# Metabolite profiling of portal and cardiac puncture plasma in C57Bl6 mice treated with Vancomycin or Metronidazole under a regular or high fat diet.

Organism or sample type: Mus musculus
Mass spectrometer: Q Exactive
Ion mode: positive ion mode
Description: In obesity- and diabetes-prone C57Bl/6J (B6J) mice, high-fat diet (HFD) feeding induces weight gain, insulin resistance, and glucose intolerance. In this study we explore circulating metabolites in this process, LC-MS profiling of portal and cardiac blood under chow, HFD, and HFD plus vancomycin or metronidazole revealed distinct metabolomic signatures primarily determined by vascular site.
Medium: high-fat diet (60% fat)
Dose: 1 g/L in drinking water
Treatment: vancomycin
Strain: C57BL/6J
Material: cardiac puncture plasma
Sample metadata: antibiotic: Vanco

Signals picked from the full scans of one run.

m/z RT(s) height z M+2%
528.296 378 2.9e5 - -
775.068 378 2.6e5 - -
525.040 379 2.5e5 - -
140.999 379 3.1e5 - -
139.122 379 2.6e5 - -
278.123 379 2.4e5 - -
171.079 379 1.8e5 - -
126.017 379 1.7e6 - -
319.109 379 4.8e5 - -
239.147 379 4.5e5 - -
122.096 379 3.8e5 - -
283.173 379 1.9e5 - -
189.029 379 1.8e5 - -
394.182 379 1.7e5 - -
256.174 379 2.0e5 - -
681.989 379 1.7e5 - -
294.998 379 1.7e5 - -
427.263 379 1.7e5 - -
503.293 380 1.5e6 1 -
286.272 380 5.8e5 1 -
467.295 380 4.0e5 - -
341.081 380 2.7e5 - -
143.153 380 2.6e5 - -
199.041 380 2.3e5 - -
169.985 380 7.1e5 - -
87.055 380 2.6e5 - -
114.091 380 2.1e5 - -
257.094 380 3.9e5 - -
457.310 380 3.8e5 1 -
331.121 380 2.0e5 - -
142.158 380 1.9e5 - -
195.122 381 9.8e5 - -
132.101 381 3.6e5 - -
438.295 381 3.6e5 - -
240.179 381 2.6e5 - -
196.153 381 1.8e5 - -
145.169 381 1.7e5 - -
120.047 381 1.7e5 - -
141.065 381 2.7e5 - -
146.153 381 2.0e5 - -
130.060 381 1.9e5 - -
173.164 381 5.9e5 1 -
204.035 381 4.1e5 - -
327.065 382 2.2e6 1 -
476.303 382 1.6e6 1 5
423.268 382 1.4e6 1 -
605.918 382 2.6e5 2 -
349.047 382 1.9e5 - -
102.127 382 1.1e6 - -
151.096 382 5.6e5 - -
122.096 382 3.3e5 - -
349.119 382 2.0e5 - -
259.073 382 2.1e5 - -
204.057 383 7.4e5 - -
481.259 383 2.1e5 - -
103.053 383 2.0e5 - -
548.272 383 3.5e5 1 -
455.331 383 3.2e5 - -
255.078 383 3.1e5 - -
121.087 383 2.4e5 - -
560.324 383 1.2e6 1 4
606.136 383 5.8e5 1 9
786.592 383 1.7e5 - -
281.111 383 1.7e6 1 -
160.075 383 8.9e5 1 -
158.026 384 9.0e5 - -
626.122 384 5.5e5 1 9
177.101 384 4.6e5 - -
121.087 384 3.0e5 - -
296.093 384 2.7e5 - -
394.182 384 1.9e5 - -
226.052 384 2.7e6 - -
504.304 384 5.1e5 1 -
524.272 384 4.0e5 1 -
565.279 384 3.8e5 1 -
220.062 384 2.2e5 - -
102.102 384 1.9e5 - -
426.081 384 3.6e5 - -
128.070 384 1.7e5 - -
121.064 385 1.0e6 1 -
138.091 385 5.3e5 - -
615.131 385 1.9e5 - -
186.029 385 6.0e5 - -
484.327 385 3.4e5 - -
103.053 385 2.5e5 - -
425.078 385 1.6e6 - -
387.081 385 1.7e5 - -
480.306 385 2.5e6 1 -
203.052 385 7.9e5 - -
227.055 385 2.9e5 - -
318.179 385 2.8e5 - -
391.281 385 2.7e5 - -
128.081 385 2.3e5 - -
316.209 386 1.9e5 - -
193.096 386 5.6e5 - -
217.103 386 2.5e5 - -
116.106 386 2.3e5 - -
512.464 386 2.0e5 - -
246.015 386 1.2e6 1 -
205.096 386 4.0e5 - -
171.185 386 3.3e5 - -
244.225 386 3.2e5 - -
261.129 386 1.8e5 - -
187.125 386 1.8e5 - -
202.045 386 7.2e5 - -
124.086 386 5.7e5 - -
173.077 386 3.0e5 - -
308.192 386 2.9e5 - -
258.191 386 2.8e5 - -
264.050 387 1.1e6 - -
272.231 387 3.6e5 - -
135.101 387 2.5e5 - -
100.075 387 2.1e5 - -
711.266 387 1.9e5 - -
315.135 387 8.4e5 1 -
277.174 387 2.1e5 - -
500.271 388 4.9e5 - -
285.288 388 3.2e5 - -
315.225 388 2.5e5 - -
220.135 388 4.0e5 - -
786.459 388 2.2e5 - -
443.295 388 2.0e6 - -
441.279 388 6.4e5 1 -
385.376 388 4.4e5 - -
121.083 388 2.7e5 - -
427.347 388 1.7e5 - -
476.272 389 8.6e5 1 -
90.976 389 2.7e5 - -
203.109 389 1.9e5 - -
90.275 389 1.8e5 - -
661.313 389 4.5e5 1 -
427.252 389 2.4e5 - -
120.080 389 2.7e6 1 -
639.331 389 1.9e6 1 8
617.349 389 1.7e6 1 9
353.142 389 1.1e6 - -
762.459 389 7.3e5 1 -
77.293 389 5.7e5 - -
444.298 389 4.7e5 - -
683.293 389 2.8e5 - -
132.101 389 2.2e5 - -
264.194 390 3.5e5 - -
171.148 390 2.9e6 - -
367.268 390 2.7e5 - -
354.145 390 2.3e5 - -
90.275 390 3.3e5 - -
373.123 390 3.7e5 - -
449.281 391 3.1e6 1 -
409.288 391 3.0e6 1 -
430.308 391 7.1e5 - -
156.137 391 4.0e5 - -
218.047 391 2.3e5 - -
123.091 391 1.9e5 - -
254.196 391 2.8e5 - -
214.154 391 9.0e5 2 -
100.111 391 6.4e5 - -
106.823 391 4.6e5 - -
128.106 392 5.7e5 - -
272.206 392 1.2e6 - -
156.101 392 7.3e5 - -
146.153 392 4.1e5 - -
204.058 392 2.6e5 - -
102.127 392 1.3e6 - -
86.096 392 2.0e5 - -
240.179 392 1.7e5 - -
101.070 393 7.5e5 - -
399.305 393 1.3e6 1 -
173.077 393 2.9e5 - -
427.261 393 2.8e5 - -
204.040 393 2.3e5 - -
217.103 393 1.7e5 - -
102.127 393 1.3e6 - -
90.976 393 4.2e5 - -
236.185 393 1.9e5 - -
394.182 393 1.2e6 1 35
200.073 393 6.8e5 - -
115.069 394 1.8e6 1 -
357.345 394 3.6e5 1 -
201.068 394 3.6e5 - -
467.292 394 2.3e5 - -
158.153 394 1.9e5 - -
249.105 394 4.6e5 - -
289.045 394 4.5e5 - -
160.132 394 4.1e5 - -
227.124 395 2.2e6 1 -
520.330 395 1.1e6 1 8
115.062 395 6.0e5 - -
245.184 395 3.2e5 - -
291.043 395 2.1e5 - -
282.227 395 2.0e5 - -
354.297 395 1.9e5 2 -
790.566 395 2.1e6 1 -
354.182 395 1.2e6 1 5
790.603 395 1.1e6 1 9
86.071 395 3.5e5 - -
489.222 395 1.8e5 - -
280.073 396 2.1e5 - -
604.350 396 6.9e5 1 -
766.602 396 4.1e5 1 12
454.386 396 1.9e5 1 -
766.567 396 2.8e6 1 -
415.300 396 6.9e5 1 -
411.305 396 2.1e5 1 -
130.097 396 2.0e5 - -
173.070 396 2.0e6 1 -
259.103 396 1.8e5 - -
86.948 397 3.3e5 - -
794.597 397 2.2e6 1 -
89.617 397 2.8e5 - -
427.386 397 2.3e5 1 -
89.615 397 1.7e5 - -
86.949 398 2.2e6 - -
86.948 398 1.6e6 - -
797.580 398 1.1e6 - -
448.339 398 1.7e5 1 -
87.060 398 1.2e6 1 -
796.576 399 2.5e6 - -
146.091 399 2.9e5 - -
792.582 399 1.2e6 1 -
87.172 399 4.5e5 - -
146.059 399 2.5e5 - -
227.077 399 2.0e5 - -
796.612 399 9.0e5 1 -
159.091 399 5.0e5 1 -
87.173 399 5.0e5 - -
249.059 399 1.8e5 - -
87.171 400 4.7e5 - -
792.544 400 3.3e5 1 -
132.080 400 1.8e5 - -
87.060 400 2.6e6 - -
195.638 400 4.8e5 - -
778.531 400 2.7e5 1 -
195.889 400 2.0e5 - -
87.396 400 1.1e6 - -
428.371 400 8.1e5 1 -
234.068 400 2.1e6 1 7
768.546 400 5.4e5 1 -
329.314 400 2.8e5 - -
87.396 401 2.6e6 - -
87.508 401 1.1e6 - -
196.141 401 1.9e5 - -
426.355 401 2.2e6 1 -
769.586 401 1.8e6 - -
798.590 401 6.4e5 1 -
301.119 401 2.7e5 - -
87.174 402 1.7e6 - -
787.671 402 8.2e5 - -
742.569 402 7.5e5 1 -
87.508 402 2.7e6 - -
87.172 402 9.1e5 - -
196.646 402 6.3e5 - -
754.530 402 4.3e5 - -
87.733 402 2.1e5 - -
84.282 402 1.2e6 - -
87.622 402 5.7e5 - -
770.593 402 5.2e5 1 -
196.897 402 2.3e5 - -
117.065 403 2.9e5 - -
788.678 403 1.8e5 - -
84.507 403 1.1e6 - -
770.561 403 6.8e5 1 -
209.091 403 2.7e5 - -
193.095 403 1.9e5 - -
774.590 404 1.3e6 1 -
773.616 404 1.9e5 - -
759.636 404 1.0e6 1 20
379.129 404 2.0e5 - -
755.534 404 1.7e5 - -
84.505 405 1.1e6 - -
772.612 405 5.0e5 - -
84.059 405 2.4e5 - -
87.622 405 2.2e5 - -
84.507 405 2.5e6 - -
84.619 405 1.2e6 - -
189.639 405 8.4e5 2 -
424.339 405 6.5e5 1 -
84.617 405 5.7e5 - -
759.657 405 4.0e5 - -
189.889 405 3.4e5 - -
160.025 405 1.8e5 - -
184.072 405 1.4e6 - -
84.505 406 1.1e6 - -
270.216 406 2.4e5 - -
770.053 406 2.9e5 1 23
744.584 406 1.8e6 1 -
744.548 406 1.8e6 1 -
400.339 407 2.5e6 1 -
746.562 407 1.3e6 1 -
425.284 407 2.5e5 - -
774.628 407 2.4e5 - -
102.127 407 1.2e6 - -
81.615 407 6.5e5 - -
380.253 407 2.2e5 - -
81.616 407 1.1e6 - -
564.355 407 7.8e5 1 -
398.323 407 7.4e5 1 -
81.393 407 3.1e5 - -
769.551 407 3.1e5 - -
781.045 407 2.3e5 1 -
768.542 407 2.2e5 - -
84.731 407 2.2e5 - -
378.238 407 2.0e5 - -
81.391 407 1.7e5 - -
730.532 408 2.3e6 1 -
206.091 408 8.3e5 1 -
718.568 408 7.0e5 1 -
748.576 408 6.8e5 1 8
81.728 408 4.3e5 - -
774.556 408 3.5e5 1 -
81.727 408 2.6e5 - -
234.097 408 5.5e5 - -
768.580 408 2.3e5 - -
704.516 408 2.2e5 1 -
382.269 408 2.0e5 - -
118.064 408 1.7e5 - -
232.081 408 4.9e5 - -
720.547 408 5.6e5 1 12
228.073 408 4.6e5 - -
88.075 408 3.6e5 - -
174.135 409 1.3e6 - -
648.375 409 1.0e6 1 11
254.063 409 3.1e5 - -
369.283 409 2.5e5 - -
102.127 409 2.1e6 - -
706.532 409 1.9e6 1 12
301.282 409 1.7e6 1 -
720.583 409 1.5e6 1 12
371.324 409 4.0e5 1 -
427.300 409 4.0e5 - -
252.180 409 3.3e5 - -
653.330 409 2.5e5 1 -
226.057 409 1.8e5 - -
128.130 409 1.1e6 - -
347.139 409 6.0e5 1 -
393.306 409 2.7e5 1 -
272.206 410 7.3e5 1 -
396.308 410 2.9e5 1 -
250.178 410 1.8e5 - -
193.096 410 6.9e5 - -
176.069 410 2.8e5 - -
369.121 410 2.4e5 - -
191.080 411 9.5e5 1 -
213.062 411 6.1e5 1 -
114.065 411 2.5e5 - -
167.083 411 2.3e5 - -
144.981 411 1.0e6 1 63
190.085 411 1.7e5 - -
102.127 411 2.3e6 - -
210.049 411 1.5e6 1 -
127.124 411 9.3e5 - -
221.091 411 5.7e5 1 -
149.059 411 5.3e5 1 -
131.048 411 3.1e5 - -
352.068 411 2.4e5 - -
130.049 411 1.8e5 - -
776.572 412 3.4e5 1 18
102.127 412 2.5e6 - -
384.094 412 2.0e5 1 -
172.123 412 2.0e5 - -
218.099 412 1.1e6 1 -
370.292 412 8.0e5 1 -
151.096 412 3.3e5 - -
372.308 413 7.9e5 1 -
88.112 413 3.9e5 - -
275.108 413 1.8e5 - -
130.158 413 7.5e5 1 -
101.070 414 8.4e5 - -
128.081 414 9.4e5 - -
130.097 414 1.1e6 1 -
369.129 414 3.0e5 1 -
347.147 414 1.8e6 1 2
195.122 415 5.6e5 - -
112.086 415 1.7e5 - -
101.070 415 9.5e5 - -
173.077 415 4.3e5 1 -
83.060 415 3.4e5 - -
139.122 415 2.4e5 1 -
286.221 415 7.5e5 1 -
128.081 416 2.1e6 1 -
72.080 416 3.7e5 - -
258.190 416 2.7e5 - -
239.147 416 2.3e5 - -
124.086 416 3.6e5 1 -
102.127 416 3.0e6 - -
158.153 416 5.0e5 1 -
146.164 416 3.6e5 - -
155.009 416 3.5e5 - -
347.296 417 3.6e5 - -
231.169 417 1.7e5 - -
74.060 417 2.7e5 - -
147.043 418 1.7e5 - -
261.129 418 2.2e5 - -
128.070 418 1.8e5 - -
165.054 418 2.9e6 1 -
136.075 418 1.8e6 1 -
274.095 418 4.5e5 - -
608.381 418 4.0e5 - -
391.281 418 3.0e5 - -
396.184 418 2.0e5 - -
211.140 418 1.7e5 - -
